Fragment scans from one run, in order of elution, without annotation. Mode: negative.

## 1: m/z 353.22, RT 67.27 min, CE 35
# STRONG (15-100%)
335.256
# WEAK (0-15%)
309.274 / 337.240 / 259.223 / 317.113 / 307.144

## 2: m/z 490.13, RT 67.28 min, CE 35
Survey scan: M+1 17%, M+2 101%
# STRONG (15-100%)
454.225
# WEAK (0-15%)
443.380 / 472.135

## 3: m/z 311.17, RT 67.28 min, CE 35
# STRONG (15-100%)
293.255 / 183.033 / 184.083 / 267.257
# WEAK (0-15%)
249.291 / 170.123 / 280.945 / 241.287 / 217.035 / 263.100 / 143.084

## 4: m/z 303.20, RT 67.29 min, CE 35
# STRONG (15-100%)
285.187

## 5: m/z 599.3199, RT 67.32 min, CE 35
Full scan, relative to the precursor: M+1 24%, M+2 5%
# STRONG (15-100%)
419.277 / 241.126 / 315.063 / 564.014
# WEAK (0-15%)
528.179 / 316.012 / 583.392 / 509.021 / 516.041 / 525.937

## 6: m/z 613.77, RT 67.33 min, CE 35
# STRONG (15-100%)
511.320 / 593.012 / 596.035 / 284.150 / 447.031 / 426.280 / 578.167 / 574.761 / 569.498 / 567.316 / 413.260 / 519.530 / 577.353 / 583.308 / 513.178 / 429.287 / 349.156 / 529.998 / 593.714 / 473.164 / 502.136 / 595.031 / 411.067 / 524.883 / 505.588 / 487.447
# WEAK (0-15%)
552.965 / 529.364 / 537.588 / 409.314 / 285.244

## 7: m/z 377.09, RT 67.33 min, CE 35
# STRONG (15-100%)
359.303 / 341.337 / 160.888 / 358.118 / 178.972
# WEAK (0-15%)
305.042 / 295.216 / 212.937 / 349.217 / 337.190 / 319.892 / 342.169 / 297.193 / 167.167 / 334.343 / 294.338 / 335.390 / 315.189 / 343.351 / 360.330 / 256.912 / 252.941 / 170.930 / 303.293 / 143.107 / 152.993

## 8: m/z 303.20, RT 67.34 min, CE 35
# STRONG (15-100%)
285.215
# WEAK (0-15%)
287.213

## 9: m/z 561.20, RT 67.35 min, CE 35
# STRONG (15-100%)
515.206 / 543.808 / 543.111 / 500.720 / 498.600 / 525.255 / 486.838 / 455.254 / 230.823 / 413.101 / 516.917 / 488.292 / 187.231 / 380.155
# WEAK (0-15%)
465.458 / 217.050 / 512.956 / 166.832 / 215.252 / 297.152

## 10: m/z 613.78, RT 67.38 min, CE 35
# STRONG (15-100%)
595.810 / 567.128 / 539.276 / 425.185 / 596.568 / 569.594 / 442.060 / 604.223 / 521.537 / 576.076 / 331.071 / 525.825 / 477.263 / 553.273 / 528.930
# WEAK (0-15%)
578.049 / 468.946 / 313.975 / 452.353 / 541.310 / 568.234 / 524.048 / 575.087

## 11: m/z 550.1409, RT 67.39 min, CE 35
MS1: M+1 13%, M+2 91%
# STRONG (15-100%)
454.224 / 514.184 / 219.855 / 506.252
# WEAK (0-15%)
265.129 / 201.906 / 426.378 / 489.971 / 300.852 / 512.359 / 496.523 / 535.029 / 402.359 / 167.035 / 330.291 / 477.961 / 489.076 / 339.214 / 532.315 / 471.886

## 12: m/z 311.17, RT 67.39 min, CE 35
# STRONG (15-100%)
183.096 / 293.154 / 249.268
# WEAK (0-15%)
196.978 / 266.710 / 184.035 / 265.305 / 247.220 / 295.268 / 294.124 / 275.106 / 280.856 / 271.016 / 262.944 / 198.067 / 143.106

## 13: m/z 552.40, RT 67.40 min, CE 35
# STRONG (15-100%)
456.223 / 516.083 / 221.930 / 514.185 / 203.932 / 534.140 / 432.221 / 516.863 / 506.059 / 427.243
# WEAK (0-15%)
507.091 / 405.148 / 375.279 / 287.047 / 507.765 / 464.165 / 522.158 / 279.918 / 293.170 / 531.461 / 351.043 / 221.239 / 535.209 / 317.082 / 472.986 / 219.857 / 416.262 / 454.285

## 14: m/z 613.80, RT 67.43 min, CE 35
# STRONG (15-100%)
596.142 / 567.789 / 540.074 / 541.623 / 566.919 / 577.152 / 554.322 / 509.488 / 459.148
# WEAK (0-15%)
525.201 / 457.551 / 595.176 / 543.800 / 546.140 / 417.879 / 354.294 / 442.666 / 501.361 / 425.922 / 570.370 / 437.150 / 465.900 / 536.307 / 376.259 / 586.215

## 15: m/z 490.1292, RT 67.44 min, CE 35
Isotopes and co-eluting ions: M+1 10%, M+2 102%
# STRONG (15-100%)
456.229 / 454.327 / 445.372 / 455.320
# WEAK (0-15%)
446.129 / 477.262 / 475.549 / 473.522 / 457.179 / 379.981 / 474.392 / 471.297 / 476.399

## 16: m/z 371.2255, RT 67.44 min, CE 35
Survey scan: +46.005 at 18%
# STRONG (15-100%)
353.347 / 328.324
# WEAK (0-15%)
335.335 / 325.316 / 256.958 / 327.038 / 285.153

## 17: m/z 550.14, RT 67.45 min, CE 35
# STRONG (15-100%)
514.009 / 454.160 / 219.806 / 532.107 / 512.419 / 504.155
# WEAK (0-15%)
477.859 / 506.312 / 399.426 / 486.437 / 476.096 / 541.039 / 410.159 / 467.158 / 391.173 / 202.205 / 355.829 / 506.933 / 449.313 / 460.543 / 425.270 / 508.781 / 297.098 / 308.123 / 234.834 / 459.325

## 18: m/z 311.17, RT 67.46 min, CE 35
# STRONG (15-100%)
183.022 / 293.140 / 267.283 / 184.103 / 249.298
# WEAK (0-15%)
295.202 / 197.097 / 211.056 / 265.193 / 275.105 / 198.213 / 251.293 / 170.169

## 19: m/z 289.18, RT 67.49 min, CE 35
# STRONG (15-100%)
271.271

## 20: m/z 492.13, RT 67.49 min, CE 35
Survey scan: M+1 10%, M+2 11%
# STRONG (15-100%)
456.233 / 454.236 / 455.549 / 474.322
# WEAK (0-15%)
445.341 / 475.532 / 401.294 / 438.358

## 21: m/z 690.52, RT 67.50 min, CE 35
# STRONG (15-100%)
652.757 / 584.773 / 315.130 / 672.817 / 653.715 / 655.331 / 593.360 / 564.341 / 418.390 / 643.992 / 645.112 / 675.248 / 643.312 / 218.880 / 666.835
# WEAK (0-15%)
630.293 / 602.291 / 515.818 / 628.065 / 581.094

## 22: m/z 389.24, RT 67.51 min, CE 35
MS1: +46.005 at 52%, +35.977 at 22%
# STRONG (15-100%)
371.292 / 353.367 / 170.922 / 339.730
# WEAK (0-15%)
321.150 / 218.991 / 332.298 / 303.316 / 160.797 / 259.137 / 346.178 / 206.897 / 248.003 / 318.705 / 189.142 / 258.145 / 234.941 / 268.953 / 309.218 / 241.201 / 373.099 / 191.137 / 372.300 / 317.235 / 292.909 / 289.224 / 347.191 / 351.175

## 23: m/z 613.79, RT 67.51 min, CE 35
# STRONG (15-100%)
595.307 / 516.853 / 567.053 / 568.203 / 564.369 / 539.662 / 504.146 / 327.224 / 590.550
# WEAK (0-15%)
523.238 / 576.635 / 529.267 / 483.405 / 527.469 / 200.049 / 495.353 / 537.185 / 577.446 / 465.290 / 439.475 / 459.242 / 524.413 / 569.384 / 411.137

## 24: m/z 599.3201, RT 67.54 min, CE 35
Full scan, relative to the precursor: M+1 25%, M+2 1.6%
# STRONG (15-100%)
283.264 / 419.398 / 241.033 / 315.102
# WEAK (0-15%)
562.520 / 581.326 / 525.451

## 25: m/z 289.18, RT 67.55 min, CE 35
# STRONG (15-100%)
271.189

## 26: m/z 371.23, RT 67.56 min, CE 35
# STRONG (15-100%)
353.303 / 335.278
# WEAK (0-15%)
325.144 / 327.135 / 309.324

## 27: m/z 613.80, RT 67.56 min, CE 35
# STRONG (15-100%)
566.803 / 567.623 / 518.435 / 517.523 / 485.169 / 577.990 / 591.650 / 437.980 / 320.043 / 582.646 / 370.830 / 236.895 / 319.167 / 262.934 / 554.370 / 439.104
# WEAK (0-15%)
564.189 / 497.528 / 595.563 / 430.022 / 596.494 / 383.385 / 469.425 / 576.228 / 483.278 / 268.257 / 410.293 / 575.433

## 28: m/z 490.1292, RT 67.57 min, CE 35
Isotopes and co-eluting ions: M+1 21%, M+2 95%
# STRONG (15-100%)
456.272 / 454.203 / 445.488 / 455.370
# WEAK (0-15%)
447.939 / 419.902 / 446.488 / 473.289 / 457.304

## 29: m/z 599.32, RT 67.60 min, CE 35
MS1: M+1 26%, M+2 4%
# STRONG (15-100%)
283.351 / 419.354 / 315.212 / 241.093
# WEAK (0-15%)
581.143 / 581.776 / 563.082

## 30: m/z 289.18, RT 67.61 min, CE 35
# STRONG (15-100%)
271.282

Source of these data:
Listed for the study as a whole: food metagenome, blank sample
Acquired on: LTQ-FT (Thermo Fisher Scientific)
This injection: organism: food metagenome; food: Yogurt
Data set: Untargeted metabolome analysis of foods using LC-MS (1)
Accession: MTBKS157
